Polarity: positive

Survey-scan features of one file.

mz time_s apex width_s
113.019 822 4.1e1 8
113.963 822 2.3e1 10
658.561 823 1.0e1 4
566.551 824 1.5e1 5
606.586 824 9.1e0 4
125.986 824 1.6e1 3
130.964 824 1.2e1 4
338.302 825 9.3e0 4
746.521 825 6.1e0 4
100.013 826 2.7e1 8
156.990 826 2.3e1 6
128.960 826 1.6e1 2
117.958 826 1.4e1 5
336.339 826 1.0e1 4
153.964 826 1.4e1 6
114.072 826 1.0e1 5
462.422 826 1.0e1 5
586.521 826 5.1e0 5
143.962 827 6.7e1 6
182.961 827 5.5e1 5
112.519 827 3.6e1 5
101.510 827 1.7e1 5
140.998 828 5.3e1 4
138.986 828 3.3e1 4
114.015 828 1.2e1 11
591.562 828 8.1e0 4
125.966 828 1.9e1 4
142.993 829 2.6e1 3
165.991 830 2.8e1 2
108.960 830 1.1e1 4
124.963 830 1.0e1 4
244.885 830 9.9e0 7
605.604 830 9.1e0 5
184.988 831 8.5e1 4
101.009 831 1.3e1 4
284.905 831 1.3e1 4
100.958 831 9.9e0 8
491.146 831 6.1e0 4
168.002 831 6.1e0 4
582.581 831 1.3e1 5
147.967 831 9.1e0 4
479.454 831 9.1e0 2
646.592 831 7.1e0 5
165.996 832 2.3e1 2
752.565 832 6.7e0 5
145.961 833 3.7e1 7
487.318 833 1.1e1 6
592.556 833 8.9e0 4
101.961 833 8.5e0 5
588.536 833 6.1e0 4
140.997 833 5.1e1 7
137.963 833 2.2e1 5
526.446 833 1.6e1 4
572.539 834 8.1e0 4
143.966 835 7.4e1 9
440.389 835 7.1e0 5
182.970 836 8.6e1 15
115.967 836 4.3e1 10
100.011 836 1.8e1 11
545.413 836 9.1e0 4
144.996 836 1.4e1 6
441.420 836 4.1e0 3
184.993 837 9.7e1 8
101.072 837 2.3e1 6
195.992 837 1.3e1 5
113.967 837 2.2e1 4
114.070 837 9.1e0 6
158.975 838 2.4e1 4
566.588 838 1.6e1 6
101.009 838 1.6e1 14
490.425 838 1.2e1 13
125.961 838 1.2e1 5
101.502 838 1.1e1 8
167.995 838 1.0e1 5
417.219 838 6.1e0 3
165.987 839 2.7e1 2
621.626 839 9.1e0 4
274.906 840 7.1e0 5
355.283 840 1.7e1 3
454.451 840 1.5e1 7
506.460 840 1.4e1 2
114.015 840 1.3e1 6
223.991 841 5.7e1 12
138.977 841 2.3e1 4
552.576 841 2.2e1 6
578.596 841 1.7e1 5
291.906 841 1.2e1 4
672.674 841 1.1e1 5
143.967 842 7.3e1 10
270.106 842 2.2e1 4
539.193 842 8.8e1 5
606.601 842 1.7e1 4
112.519 843 3.8e1 30
641.120 843 1.1e1 5
108.019 843 8.5e0 6
100.954 843 7.1e0 7
790.607 843 6.1e0 5
141.974 843 6.9e1 5
100.009 843 1.6e1 2
312.267 844 8.7e1 4
